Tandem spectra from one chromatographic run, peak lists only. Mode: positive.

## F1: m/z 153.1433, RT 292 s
ms2 = [(153.1443, 100), (136.1061, 12), (125.1051, 6), (110.9199, 6), (96.0888, 23), (93.0549, 5), (91.0594, 10)]

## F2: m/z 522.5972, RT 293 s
ms2 = [(522.5984, 100), (520.5785, 4), (520.4695, 3), (339.2932, 12), (337.2769, 25), (184.0793, 12), (173.0250, 7), (125.0079, 4), (122.0063, 3), (109.1097, 3), (104.1130, 4), (98.9906, 40), (97.1090, 5), (95.0917, 5), (93.0773, 8), (91.0617, 4), (88.0453, 15), (86.1042, 4), (83.0913, 6), (82.0786, 3), (81.0768, 19), (79.0622, 4)]

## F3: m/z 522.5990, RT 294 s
ms2 = [(522.5981, 100), (520.5920, 3), (338.2826, 7), (337.2733, 21), (251.0549, 4), (200.9575, 3), (184.0789, 17), (173.0239, 3), (155.0137, 8), (125.0061, 6), (119.0915, 3), (117.0023, 4), (109.1085, 5), (104.1144, 9), (98.9909, 18), (95.0938, 9), (93.0773, 5), (91.0616, 4), (88.0462, 37), (86.1054, 6), (81.0781, 13), (75.0481, 4)]

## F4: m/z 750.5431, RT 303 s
ms2 = [(748.5292, 24), (385.2744, 55), (362.2777, 19), (361.2762, 70), (184.0773, 26), (133.1078, 35), (131.0903, 19), (121.1071, 22), (120.9702, 22), (119.0916, 44), (117.0755, 25), (109.1073, 19), (107.0915, 34), (105.0760, 58), (97.1092, 24), (97.0711, 23), (95.0923, 80), (93.0760, 84), (91.0610, 83), (83.0926, 30), (81.0772, 100), (79.0617, 99)]

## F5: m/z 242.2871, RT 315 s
ms2 = [(242.2890, 100), (223.1685, 8), (195.1203, 10), (185.1104, 6), (162.0709, 6), (149.0414, 5), (145.0479, 20), (143.1694, 11), (131.0464, 5), (130.0543, 5), (129.0532, 32), (115.0411, 9), (113.0198, 23), (111.0463, 11), (91.0349, 10), (85.1106, 29)]

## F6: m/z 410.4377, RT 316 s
ms2 = [(410.4403, 100), (408.4323, 9), (397.2984, 8), (396.2758, 12), (395.2935, 9), (393.2070, 6), (391.2295, 7), (339.1567, 7), (317.2106, 7), (257.2746, 8), (205.9810, 5), (158.1584, 8), (153.0097, 6), (131.9756, 8), (131.0462, 8), (116.9985, 5), (114.0080, 9), (113.0076, 27), (107.0907, 8), (105.0758, 7), (100.0839, 10), (94.9944, 9)]

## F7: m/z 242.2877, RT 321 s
ms2 = [(242.2869, 90), (240.7639, 9), (226.1363, 10), (224.1691, 14), (221.1470, 9), (173.1169, 18), (147.0394, 15), (146.0470, 9), (145.0487, 34), (142.0730, 11), (133.0298, 12), (131.0941, 18), (131.0349, 12), (130.0489, 28), (129.0531, 100), (127.0378, 6), (115.0166, 10), (113.0265, 10), (109.1058, 16), (91.0599, 9), (85.1081, 12), (77.0133, 7)]

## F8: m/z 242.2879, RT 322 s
ms2 = [(242.2893, 54), (223.1633, 8), (207.1332, 8), (204.1091, 6), (184.0882, 7), (176.1049, 3), (147.0402, 5), (145.0494, 6), (134.0723, 7), (131.0339, 16), (129.0548, 100), (128.0221, 5), (127.0377, 6), (115.0204, 8), (114.0162, 5), (113.0208, 23), (111.0451, 18), (95.0201, 11), (85.1082, 10)]

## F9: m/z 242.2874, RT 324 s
ms2 = [(242.2881, 100), (224.1577, 8), (223.1666, 12), (199.2350, 11), (173.1028, 9), (171.0978, 10), (167.0748, 10), (163.0866, 8), (147.0459, 11), (145.0467, 13), (131.0515, 12), (131.0311, 8), (130.0570, 38), (129.0504, 23), (113.0223, 20), (111.0431, 7), (95.0219, 8), (90.9814, 6), (90.0248, 4), (85.1076, 6), (77.0124, 5)]

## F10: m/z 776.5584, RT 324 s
ms2 = [(774.5409, 21), (731.4949, 32), (389.3068, 24), (385.2786, 22), (359.0302, 24), (355.0688, 31), (299.0644, 67), (285.0149, 40), (226.0478, 22), (225.0470, 67), (184.0785, 61), (164.0126, 23), (131.0918, 21), (120.9732, 100), (109.1086, 24), (107.0908, 26), (105.0755, 34), (95.0925, 54), (93.0762, 52), (91.0628, 81), (81.0773, 54), (79.0622, 42)]

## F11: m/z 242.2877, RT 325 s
ms2 = [(242.2866, 100), (223.1680, 10), (181.0822, 11), (171.0679, 8), (147.0552, 7), (145.0430, 10), (138.0684, 6), (134.0339, 11), (133.0197, 8), (130.0572, 7), (129.0528, 59), (129.0322, 8), (120.0865, 8), (115.0197, 14), (114.0275, 8), (113.0244, 5), (111.0477, 13), (96.0975, 6), (94.0742, 10), (91.0609, 6)]

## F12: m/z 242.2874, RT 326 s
ms2 = [(242.2864, 100), (228.1232, 5), (227.1410, 6), (223.1535, 6), (207.1342, 8), (157.0592, 7), (145.0511, 6), (134.0766, 8), (131.0335, 6), (130.0584, 10), (129.0535, 62), (129.0296, 17), (128.0366, 6), (116.9521, 5), (115.0357, 6), (115.0165, 8), (113.0243, 23), (95.0129, 10)]

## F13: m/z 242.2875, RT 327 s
ms2 = [(242.2872, 100), (223.1688, 4), (165.0842, 7), (160.0961, 6), (147.0162, 7), (145.0524, 12), (144.9890, 4), (133.0305, 8), (131.0322, 10), (129.0517, 48), (113.0981, 5), (113.0221, 16), (111.0433, 9), (85.1073, 9), (82.0579, 8)]

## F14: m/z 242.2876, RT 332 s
ms2 = [(242.2872, 100), (228.0930, 16), (223.1598, 13), (207.1298, 9), (196.1431, 9), (186.0540, 6), (167.0686, 6), (152.1522, 12), (147.0327, 10), (145.0444, 5), (131.0173, 5), (130.0512, 6), (129.0548, 48), (129.0300, 7), (113.0181, 20), (111.0429, 5), (111.0200, 10), (100.1191, 13), (95.0191, 13), (85.1097, 6)]

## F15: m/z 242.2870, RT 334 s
ms2 = [(242.2885, 100), (227.1399, 8), (186.0528, 13), (158.0708, 5), (158.0512, 7), (147.0432, 12), (145.0456, 14), (131.0315, 16), (129.0532, 73), (114.0210, 11), (113.0248, 9), (85.1059, 8), (77.0082, 11)]

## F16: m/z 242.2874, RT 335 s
ms2 = [(242.2879, 100), (223.1666, 12), (208.7955, 6), (205.1216, 5), (185.0951, 8), (152.0792, 6), (147.0461, 7), (145.0468, 13), (136.0362, 6), (131.0301, 8), (130.0552, 9), (129.0543, 35), (129.0327, 8), (114.0300, 6), (113.0238, 34), (111.0444, 32), (77.0130, 6)]

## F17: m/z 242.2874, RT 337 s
ms2 = [(242.2873, 100), (226.1541, 10), (223.1657, 3), (207.1411, 6), (169.0312, 5), (158.0864, 5), (147.0449, 4), (145.0476, 11), (133.0283, 6), (130.0376, 4), (129.0505, 16), (115.0220, 9), (113.0234, 9), (111.0424, 5), (108.0728, 4), (107.0790, 5)]

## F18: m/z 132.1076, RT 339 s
ms2 = [(118.9718, 6), (117.9647, 5), (107.0198, 19), (107.0017, 8), (106.0217, 19), (100.8947, 8), (98.9584, 5), (98.0153, 7), (97.0166, 23), (92.9501, 6), (92.9372, 7), (88.0130, 25), (87.0898, 5), (86.1044, 100)]

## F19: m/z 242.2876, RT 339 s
ms2 = [(242.2882, 100), (223.1650, 7), (184.8970, 6), (183.0868, 10), (154.8694, 10), (149.1377, 8), (149.0100, 6), (147.0372, 8), (145.0452, 24), (129.0516, 61), (114.0221, 5), (113.0241, 9), (111.0416, 15), (106.0601, 8), (85.1110, 9), (77.0125, 11)]

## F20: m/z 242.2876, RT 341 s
ms2 = [(242.2878, 100), (227.1430, 4), (225.1454, 8), (223.1602, 6), (223.0014, 7), (207.1326, 6), (200.1312, 5), (186.0723, 6), (147.0352, 3), (145.0521, 11), (133.0170, 5), (132.0331, 6), (131.0394, 8), (129.0524, 43), (128.1503, 7), (113.0248, 5), (102.0252, 7), (97.0243, 8), (96.0549, 6), (93.0402, 5)]

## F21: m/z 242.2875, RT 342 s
ms2 = [(242.2885, 100), (239.9306, 4), (225.1461, 4), (224.1651, 10), (223.1618, 19), (169.0495, 7), (162.1042, 5), (159.1066, 8), (156.0551, 7), (145.0438, 5), (140.0506, 10), (131.0307, 6), (130.0568, 4), (129.0522, 21), (115.0188, 10), (113.0184, 15), (111.0406, 9), (95.0239, 6)]

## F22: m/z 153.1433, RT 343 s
ms2 = [(153.1441, 100), (137.1231, 6), (136.1160, 7), (135.0347, 4), (125.1129, 11), (113.1087, 6), (111.0810, 5), (98.0887, 4), (96.0867, 11)]

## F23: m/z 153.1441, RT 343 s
ms2 = [(153.1436, 100), (137.1038, 4), (111.0984, 3), (110.0447, 4), (97.0917, 6), (96.0894, 11)]

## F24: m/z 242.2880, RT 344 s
ms2 = [(242.2874, 100), (223.1640, 15), (212.1260, 7), (205.1258, 5), (145.0481, 16), (134.0244, 3), (133.0264, 10), (133.0073, 7), (131.0326, 10), (129.0540, 27), (112.0425, 6), (111.0413, 5), (109.0815, 7), (107.0553, 7), (100.0320, 8), (94.0371, 8), (85.1072, 14)]

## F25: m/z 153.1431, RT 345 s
ms2 = [(153.1435, 100), (125.1137, 18), (111.0961, 10), (111.0733, 4), (96.0880, 7), (83.0651, 5)]

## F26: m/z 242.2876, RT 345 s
ms2 = [(242.2875, 100), (225.1490, 7), (223.0954, 4), (192.9001, 3), (147.0434, 5), (145.0509, 33), (145.0078, 5), (133.0344, 8), (131.0344, 9), (129.0539, 26), (129.0213, 5), (121.0307, 6), (113.0233, 22), (111.0308, 7), (95.0108, 5), (85.1080, 8), (84.0313, 8), (82.0608, 8), (77.0094, 8)]

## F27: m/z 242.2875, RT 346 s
ms2 = [(242.2893, 100), (207.1377, 7), (207.1130, 17), (186.1245, 6), (147.0307, 11), (145.0489, 35), (132.0347, 7), (131.0372, 12), (129.0546, 84), (129.0327, 11), (120.0148, 11), (113.0224, 19), (111.0452, 15), (109.0752, 10), (107.0701, 9), (102.0228, 8), (85.1086, 10), (83.0582, 10), (79.0295, 13)]

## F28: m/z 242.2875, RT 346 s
ms2 = [(242.2858, 100), (240.2249, 7), (225.1453, 9), (223.1653, 10), (188.1104, 12), (176.1065, 7), (175.0996, 9), (147.0452, 24), (147.0209, 17), (131.0355, 19), (129.0539, 56), (115.0447, 9), (113.0243, 18), (92.0580, 11), (85.1090, 6), (79.0081, 8)]

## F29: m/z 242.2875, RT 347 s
ms2 = [(242.2874, 100), (221.1473, 6), (207.1310, 7), (207.0976, 8), (147.0410, 11), (147.0213, 8), (129.0545, 55), (119.0627, 10), (115.0191, 8), (113.0238, 44), (111.0413, 21), (95.0226, 8)]

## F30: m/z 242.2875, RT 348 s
ms2 = [(242.2876, 100), (227.1362, 15), (226.1135, 7), (225.1461, 15), (207.1333, 12), (182.0844, 9), (164.0847, 11), (145.0443, 17), (131.0299, 9), (130.0422, 7), (129.0555, 46), (129.0354, 7), (129.0235, 8), (127.0376, 14), (115.0146, 10), (113.0139, 19), (111.0537, 8), (107.0909, 9), (92.0550, 8), (85.1089, 10), (77.0269, 8), (77.0122, 7)]

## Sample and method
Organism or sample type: Mus musculus
Mass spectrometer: impact
Time: 8 weeks post-infection
Treatment: Leishmania major infection
Extract: aqueous (50% methanol)
Material: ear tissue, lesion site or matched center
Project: Leishmania major ear infection Apr 2017
Tags: cutaneous leishmaniasis, ear
